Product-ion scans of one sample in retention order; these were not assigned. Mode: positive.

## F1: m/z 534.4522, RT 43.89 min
185.152 87
214.119 211
400.883 245
426.353 222
432.687 111
445.235 75
446.449 95
449.348 94
452.679 94
460.505 112
474.369 139
485.360 90
489.196 216
490.077 77
499.427 162
516.510 1000
517.474 746
525.462 274

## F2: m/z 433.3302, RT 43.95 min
85.058 346
99.043 137
127.044 571
141.067 672
148.988 417
167.053 20
273.157 22
275.110 1000
287.770 36
289.136 900
293.175 171
307.251 232
320.964 32
323.096 21
389.434 24
415.474 67
424.982 24

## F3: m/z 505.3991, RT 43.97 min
337.314 428
354.161 96
375.431 107
389.444 83
411.431 180
417.505 132
441.495 100
443.989 130
445.218 128
447.459 292
459.549 288
461.491 256
469.508 219
487.483 1000
488.480 237
493.253 162
496.873 531
497.601 202

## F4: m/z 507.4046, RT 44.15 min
146.986 120
165.082 122
253.050 89
293.290 67
313.390 94
380.355 72
395.243 99
447.321 427
449.422 201
458.411 71
461.454 136
462.857 163
465.222 118
467.253 111
471.713 183
489.539 1000
490.467 205
491.575 116

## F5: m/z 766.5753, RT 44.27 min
184.009 1000
255.220 49
480.455 35
496.111 27
526.470 75
574.643 23
583.639 58
625.627 240
659.132 28
666.700 62
668.702 47
690.516 28
707.638 579
708.899 54
723.730 46
748.436 72
749.421 77
753.501 23

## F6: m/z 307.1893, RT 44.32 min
57.033 21
84.974 299
99.128 172
123.131 27
141.103 244
148.960 1000
166.998 717
229.087 25
248.170 20
251.167 45
253.190 28
266.134 57
271.146 41
289.173 383

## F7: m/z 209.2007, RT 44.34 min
109.073 143
113.039 23
139.101 32
147.190 24
148.978 512
151.066 91
153.128 182
163.136 211
165.027 60
167.054 337
167.972 54
182.222 152
191.144 1000

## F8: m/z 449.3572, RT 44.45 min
85.049 473
87.109 97
99.102 229
100.117 104
141.124 1000
142.124 695
143.163 158
149.098 73
150.103 54
151.099 53
289.217 178
290.277 614
291.290 418
307.242 184
308.231 958
309.321 867
389.395 96
431.417 465

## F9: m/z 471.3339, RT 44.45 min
140.087 8
171.004 14
172.007 12
175.151 10
221.843 11
308.303 10
314.795 12
329.172 76
330.175 160
331.177 72
346.679 10
471.334 1000

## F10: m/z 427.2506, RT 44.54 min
179.001 69
194.996 141
197.011 61
210.991 97
213.006 42
229.001 75
247.063 96
261.079 38
263.058 124
265.074 124
277.074 33
279.053 57
279.090 84
281.069 68
295.084 33
297.064 28
347.152 44
427.251 1000

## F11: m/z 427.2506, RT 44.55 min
128.952 127
178.951 535
185.030 126
194.915 578
210.935 251
247.011 910
248.049 130
261.006 888
263.060 534
265.021 283
269.143 824
277.015 469
279.049 506
287.223 178
329.145 1000
345.218 433
347.164 463
409.365 285

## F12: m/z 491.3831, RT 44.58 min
149.084 138
177.153 76
270.271 429
309.340 80
322.355 114
327.374 77
371.317 100
413.259 287
431.346 195
435.328 68
449.283 169
455.297 273
464.549 94
473.488 1000
474.379 365
475.171 104
482.437 81
483.455 167

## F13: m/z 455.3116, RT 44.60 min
267.121 95
269.302 136
283.055 104
315.292 248
317.727 123
329.265 154
330.267 113
367.352 115
368.060 120
370.149 89
395.268 282
413.408 158
419.498 94
420.421 95
427.478 96
437.435 1000
438.387 456
447.112 254

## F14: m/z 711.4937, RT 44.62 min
390.065 193
445.513 151
467.408 271
499.535 189
534.482 129
572.621 287
591.758 130
613.705 230
617.720 150
620.686 200
642.390 133
649.741 237
652.531 277
653.648 327
670.716 270
693.473 1000
694.508 443
703.206 251

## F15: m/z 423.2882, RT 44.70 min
109.129 56
187.029 49
227.177 48
229.208 112
283.249 348
285.209 731
311.285 218
321.337 224
339.408 773
340.304 59
349.326 87
367.403 355
368.310 57
377.421 44
381.320 46
405.439 1000
406.382 201
414.843 214

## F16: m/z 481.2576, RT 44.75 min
121.140 95
289.275 137
367.333 86
368.217 91
383.269 83
394.445 92
397.097 113
405.274 116
413.274 126
421.498 177
423.472 177
435.498 109
437.314 102
439.427 144
446.515 142
458.662 121
462.441 416
463.525 1000

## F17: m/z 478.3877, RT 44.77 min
280.698 38
299.271 31
324.181 26
397.322 40
417.269 30
418.209 31
419.182 47
422.313 24
433.430 1000
434.736 44
436.271 26
437.268 40
442.461 39
443.430 40
446.289 31
447.425 49
460.451 252
461.455 307

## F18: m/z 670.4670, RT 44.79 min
283.345 50
287.107 48
321.109 34
322.873 36
383.281 33
469.534 35
510.658 42
546.639 56
558.115 39
586.215 33
588.999 39
610.211 31
612.708 45
614.570 62
634.711 90
652.862 190
653.584 1000
655.679 40

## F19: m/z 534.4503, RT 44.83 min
199.168 391
339.274 90
340.388 104
349.332 97
412.721 103
428.439 209
436.098 159
447.499 153
452.372 160
460.539 137
474.553 155
490.226 125
499.566 138
502.351 107
516.706 861
517.501 1000
525.626 184
526.503 238

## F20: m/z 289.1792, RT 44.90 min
89.109 166
100.023 125
106.060 462
106.962 126
128.898 127
149.097 91
158.885 136
189.194 222
191.115 130
200.981 139
211.135 96
219.179 360
229.156 385
231.040 122
232.204 265
235.169 177
271.250 1000
272.022 485

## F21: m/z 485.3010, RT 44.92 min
243.261 67
313.255 73
351.397 84
354.157 88
397.404 130
400.035 92
403.381 66
409.146 102
413.105 101
425.180 125
427.205 89
439.175 64
441.528 84
442.327 112
467.242 1000
468.375 267
471.317 104
474.365 240

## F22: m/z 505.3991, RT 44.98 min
290.274 85
341.238 116
347.264 104
355.279 124
419.939 150
437.013 186
444.531 80
445.426 185
450.431 197
454.660 233
459.464 106
469.719 101
472.431 92
478.519 134
487.590 1000
488.383 330
491.413 144
497.135 773

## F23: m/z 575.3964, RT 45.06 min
177.214 145
221.260 104
237.275 104
239.247 90
243.181 110
313.386 186
335.056 123
450.756 150
486.547 120
501.605 200
506.988 266
515.579 286
517.418 128
519.555 126
522.272 123
545.472 231
557.497 1000
558.542 196

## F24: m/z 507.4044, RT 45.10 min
225.214 100
243.158 212
251.163 93
252.714 137
271.097 140
283.117 69
307.065 85
371.286 59
405.421 70
443.654 97
445.228 115
447.531 174
448.525 133
458.517 86
471.447 90
472.202 171
489.459 1000
490.412 206

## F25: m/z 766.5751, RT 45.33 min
183.986 1000
406.456 38
480.452 78
526.540 114
531.911 33
572.261 32
625.738 178
638.972 28
640.203 25
665.471 29
668.614 34
707.598 349
708.422 34
731.326 34
734.002 28
748.839 57
749.769 51
752.583 27

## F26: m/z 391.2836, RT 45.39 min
71.026 125
113.047 271
148.931 1000
166.939 227
261.046 134
279.110 916
373.215 35

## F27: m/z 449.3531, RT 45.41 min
83.066 28
85.037 465
86.043 169
99.066 290
141.047 1000
142.075 768
143.143 209
148.954 90
150.064 38
151.000 29
167.085 25
289.045 312
290.211 795
291.184 844
307.241 139
308.197 394
309.196 559
431.451 99

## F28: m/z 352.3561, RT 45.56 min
123.045 60
138.014 59
150.104 38
205.221 41
206.096 74
223.133 32
261.259 134
271.868 32
291.018 87
292.181 192
292.949 37
297.288 180
301.052 128
312.020 69
316.276 116
317.191 74
334.370 1000
342.779 155

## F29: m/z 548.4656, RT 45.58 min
287.331 105
356.836 124
408.157 141
427.459 161
430.962 166
447.355 103
449.430 205
451.132 184
462.428 125
463.529 150
474.752 988
475.454 183
489.708 133
503.361 161
512.514 141
530.606 1000
531.569 706
539.694 291

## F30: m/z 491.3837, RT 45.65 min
212.950 96
239.162 80
284.770 93
313.350 125
319.303 99
341.682 89
391.123 127
394.462 86
403.360 98
406.230 85
409.452 92
431.254 215
433.403 149
446.347 118
456.475 91
473.518 1000
474.394 248
483.230 333

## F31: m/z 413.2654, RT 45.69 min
170.996 43
189.048 115
203.011 38
220.041 44
268.983 50
273.308 94
281.202 45
291.343 66
301.133 1000
302.198 152
324.802 40
329.271 83
339.404 137
353.377 45
369.346 51
377.280 45
395.385 279
396.437 184

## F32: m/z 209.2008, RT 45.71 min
83.103 35
95.031 36
99.117 43
125.010 54
135.127 69
149.071 605
167.012 223
173.217 89
179.138 82
182.077 26
191.158 1000

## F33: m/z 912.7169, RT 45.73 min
568.363 219
569.704 231
584.376 212
602.294 247
628.537 353
630.203 187
656.424 247
751.619 193
825.733 1000
826.683 601
827.472 484
828.707 190
837.760 344
852.783 193
855.632 198
885.146 373
894.703 500
895.868 283

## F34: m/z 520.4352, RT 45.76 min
233.204 58
237.182 52
321.260 53
376.337 86
406.874 56
442.501 56
447.523 422
452.542 46
460.494 111
461.457 70
462.516 76
465.560 51
475.747 161
476.676 46
484.701 49
493.752 84
502.547 577
503.545 1000

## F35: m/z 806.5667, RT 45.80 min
183.977 490
370.253 52
588.412 48
589.513 32
621.685 35
622.786 22
623.632 285
701.817 25
719.630 55
720.544 26
746.892 102
747.665 1000
748.547 92
762.834 28
788.591 53
789.483 66
797.412 33
806.560 51

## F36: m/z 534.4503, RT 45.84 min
169.167 105
237.156 107
313.293 94
386.445 111
400.393 94
433.082 161
449.203 160
451.323 146
474.502 102
479.310 1000
498.608 151
502.515 191
503.431 144
513.312 112
516.542 746
517.458 913
525.755 214
526.358 93

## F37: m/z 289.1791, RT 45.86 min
89.051 160
104.910 126
106.102 296
107.033 541
176.993 133
189.040 157
191.101 77
205.064 61
207.032 330
229.108 85
239.287 56
244.095 61
245.070 68
249.214 47
249.910 116
253.286 79
254.152 326
271.196 1000

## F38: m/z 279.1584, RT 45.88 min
147.165 28
149.052 217
167.057 196
205.022 1000
219.122 34
243.308 48
261.117 212

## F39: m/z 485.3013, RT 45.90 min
211.203 170
252.185 169
333.781 115
365.230 162
385.418 201
393.282 154
406.303 163
409.451 282
419.364 228
425.394 551
427.228 326
429.699 117
442.350 218
449.507 294
468.520 1000
469.971 128
476.376 965
477.035 149

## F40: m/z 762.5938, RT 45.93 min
184.030 1000
185.070 202
186.010 27
570.785 23
572.596 47
576.969 47
577.655 278
621.631 89
661.559 23
735.459 30
740.562 20
744.886 35

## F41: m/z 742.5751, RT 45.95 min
183.959 1000
241.226 23
502.342 119
601.614 181
645.504 34
657.525 35
683.598 147
684.591 21
688.011 42
707.661 20
724.847 87
725.675 86

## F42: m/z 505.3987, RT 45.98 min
149.188 82
168.067 150
170.039 160
191.173 156
222.217 114
305.082 79
339.932 93
361.424 111
364.424 114
390.329 175
405.239 124
417.506 93
445.252 272
450.815 327
460.974 125
487.367 1000
488.332 987
496.958 817

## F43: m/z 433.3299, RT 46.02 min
85.108 274
99.103 109
127.004 539
141.016 714
148.944 431
167.000 29
211.073 38
273.303 36
275.086 1000
289.159 770
293.162 199
307.212 250
319.200 27
321.023 64
322.966 47
414.763 37
416.354 122
425.189 43

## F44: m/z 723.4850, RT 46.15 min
441.128 57
577.683 89
582.354 79
598.658 89
599.712 1000
600.755 182
603.740 120
625.725 885
647.467 450
649.153 74
662.750 103
664.599 262
668.240 91
680.339 61
694.504 61
705.600 217
706.722 440
714.715 56

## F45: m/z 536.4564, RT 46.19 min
281.017 328
282.146 58
299.110 52
350.306 48
424.300 55
451.139 43
477.577 86
478.312 49
479.487 45
480.418 103
491.579 80
503.229 294
504.216 156
511.061 81
518.253 349
519.191 1000
520.273 144
527.761 121

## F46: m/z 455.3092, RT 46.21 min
230.124 156
234.225 120
237.132 125
285.196 122
313.232 219
315.221 124
325.190 247
329.076 107
359.128 150
367.403 165
375.225 310
395.399 369
397.068 128
412.016 173
413.485 126
433.277 107
437.471 1000
438.437 705

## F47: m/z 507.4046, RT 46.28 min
199.006 44
199.993 68
215.082 71
243.151 98
253.068 143
271.019 50
295.199 50
396.445 54
400.265 77
422.061 161
435.497 51
446.656 66
448.496 86
461.293 135
471.546 71
479.516 86
489.470 1000
490.492 96

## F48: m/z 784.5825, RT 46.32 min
183.950 1000
185.011 43
599.556 133
600.795 27
601.555 47
724.686 81
725.622 226
766.651 38
767.552 54

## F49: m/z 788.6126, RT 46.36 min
183.952 1000
185.027 56
186.026 21
505.328 29
522.305 33
603.551 464
605.611 37
647.717 35
729.567 510
730.706 30
770.549 55
771.720 41

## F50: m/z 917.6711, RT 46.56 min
469.379 568
470.347 1000
471.350 661
832.661 43
857.223 25

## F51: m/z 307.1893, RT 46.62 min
71.095 42
85.102 166
99.098 103
109.132 25
141.143 219
148.929 1000
167.008 260
207.958 21
223.156 24
264.202 21
271.228 53
289.207 269

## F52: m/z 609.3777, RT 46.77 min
355.183 434
365.282 62
369.800 79
451.289 69
470.531 86
508.835 119
516.425 66
522.549 63
533.424 66
549.412 152
550.525 90
551.442 96
552.864 153
557.618 69
591.440 1000
592.578 577
593.617 82
601.182 70

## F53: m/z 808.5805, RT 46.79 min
184.007 306
185.124 31
551.670 25
603.794 24
623.611 83
625.662 295
626.779 34
723.093 47
723.822 210
748.941 87
749.695 1000
750.702 207
765.582 29
779.799 28
790.724 23
791.820 40

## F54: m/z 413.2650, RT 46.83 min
171.058 59
189.025 65
191.188 26
259.122 51
269.286 77
270.134 34
283.186 36
301.148 1000
302.265 91
313.215 59
325.200 26
329.228 33
353.353 76
357.405 51
371.300 39
381.417 43
395.436 444
396.350 91

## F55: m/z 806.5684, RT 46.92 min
184.024 451
392.129 60
534.353 42
568.402 44
575.529 47
621.679 44
622.694 33
623.628 200
667.652 53
719.443 46
734.707 122
746.636 93
747.634 1000
748.696 96
761.941 75
775.745 31
788.940 67
789.817 40

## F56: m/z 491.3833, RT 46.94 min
173.180 69
270.254 118
299.213 85
309.331 150
365.312 78
367.306 75
377.714 62
391.362 62
403.417 91
431.177 280
431.782 88
435.672 80
455.237 114
463.534 104
473.540 1000
474.557 288
482.343 213
483.289 79

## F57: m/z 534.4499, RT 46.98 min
252.121 101
377.299 160
395.978 266
432.503 153
439.240 141
446.279 232
447.457 233
455.269 142
462.444 145
467.919 144
474.494 218
492.805 230
499.393 274
506.457 147
516.523 722
517.428 1000
525.722 220
526.630 333

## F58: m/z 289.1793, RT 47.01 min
105.050 296
114.122 339
130.102 97
167.074 92
202.137 393
204.070 694
205.192 555
207.055 109
215.170 189
229.264 124
230.192 315
231.169 812
243.118 472
245.105 80
248.094 469
264.074 71
272.196 1000

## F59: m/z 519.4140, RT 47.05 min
177.088 58
195.161 103
223.172 91
244.201 75
292.289 67
295.240 59
377.443 75
380.378 68
390.968 92
420.434 70
431.826 55
469.082 188
487.225 68
501.518 1000
502.399 117
505.236 83
508.201 98
511.054 175

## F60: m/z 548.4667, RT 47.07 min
237.271 115
269.719 121
281.100 194
306.009 175
345.260 159
348.366 171
428.436 197
461.506 240
490.531 421
498.443 120
502.574 179
503.821 227
507.358 150
511.067 141
513.381 295
530.557 1000
531.604 515
540.193 598

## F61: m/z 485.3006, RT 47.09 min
189.112 215
305.368 171
330.323 207
357.387 177
400.156 364
403.218 1000
409.373 302
410.143 146
419.297 546
425.070 385
426.151 316
427.306 378
441.314 207
466.540 238
467.508 546
468.543 435
476.128 227
477.139 374

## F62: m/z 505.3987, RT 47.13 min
139.159 54
157.141 48
233.243 35
253.222 43
350.253 55
365.400 37
377.352 33
403.406 80
406.348 79
425.338 31
431.323 33
445.487 43
447.282 100
459.487 147
463.450 62
487.568 1000
488.572 223
496.604 119

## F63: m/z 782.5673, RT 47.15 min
184.021 704
599.654 197
641.723 28
722.896 99
723.670 1000
724.762 34

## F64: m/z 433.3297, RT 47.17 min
85.019 509
99.087 171
127.020 673
141.074 688
149.018 243
275.064 851
283.169 28
289.127 1000
293.226 293
307.207 313
308.332 34
318.978 32
320.974 117
323.014 123
373.299 86
374.375 31
415.320 315
416.437 108

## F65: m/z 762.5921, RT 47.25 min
183.982 1000
185.084 171
186.054 63
391.893 46
433.024 53
485.343 40
511.101 51
572.502 39
574.545 48
577.651 290
611.585 38
621.715 45
639.445 129
666.603 43
691.435 60
704.668 54
744.764 41
753.258 42

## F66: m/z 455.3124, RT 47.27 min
195.040 143
241.137 99
257.120 98
306.006 112
315.269 273
323.223 97
329.244 148
342.779 100
377.236 137
383.242 238
395.075 454
396.358 98
411.960 140
413.320 193
419.330 235
437.402 1000
438.391 712
447.179 195

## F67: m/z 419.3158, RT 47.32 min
99.046 43
127.023 504
141.118 46
148.979 170
167.042 49
261.290 101
275.106 1000
279.233 79
289.188 84
293.240 269
307.251 63
320.371 46
321.333 77
359.220 98
361.213 40
363.394 176
377.219 42
402.473 115

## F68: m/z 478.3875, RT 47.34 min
222.947 65
241.219 69
262.006 124
323.934 229
363.412 79
391.295 101
393.252 98
419.721 98
421.083 78
425.391 71
433.310 1000
434.431 78
436.139 96
439.778 79
447.459 225
450.549 65
461.565 929
469.972 86

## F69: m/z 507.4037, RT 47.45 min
253.161 95
271.095 69
281.171 74
307.384 75
308.269 180
322.375 169
371.280 72
395.301 90
433.381 124
447.217 145
448.450 117
449.191 71
462.481 1000
465.429 115
471.572 125
489.518 978
490.421 157
498.949 76

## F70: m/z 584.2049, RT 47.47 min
225.043 22
227.201 21
237.079 1000
238.079 319
239.076 563
255.232 46
311.098 32
313.094 46

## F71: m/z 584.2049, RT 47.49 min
237.021 213
238.129 61
239.119 142
255.241 23
311.204 24
313.182 39
371.209 38
373.195 53
533.951 69
535.143 1000
565.884 24
566.930 26
567.658 51

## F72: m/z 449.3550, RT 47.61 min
115.023 36
125.973 42
149.023 433
150.027 400
150.106 37
151.028 175
206.929 41
251.918 44
305.831 36
398.456 41
402.246 43
449.360 1000

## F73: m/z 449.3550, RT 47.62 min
85.091 257
86.118 127
99.104 205
100.121 90
141.068 720
142.082 464
143.093 144
149.031 102
150.070 81
151.030 45
289.273 334
290.241 962
291.188 1000
307.246 48
308.287 171
309.296 176
430.295 56
431.454 172

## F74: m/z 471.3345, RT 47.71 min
205.189 77
270.208 314
271.243 301
295.225 79
329.268 144
330.266 464
331.238 178
347.017 76
353.117 78
383.040 87
387.117 203
411.411 330
428.376 91
435.367 107
444.180 88
453.445 1000
454.431 310
462.930 119

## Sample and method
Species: Papio anubis
Instrument: LTQ Orbitrap Velos (Thermo Scientific)
Study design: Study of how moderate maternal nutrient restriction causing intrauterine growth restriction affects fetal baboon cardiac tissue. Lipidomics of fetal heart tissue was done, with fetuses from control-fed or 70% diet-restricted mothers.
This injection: material: fetal cardiac tissue
Dataset: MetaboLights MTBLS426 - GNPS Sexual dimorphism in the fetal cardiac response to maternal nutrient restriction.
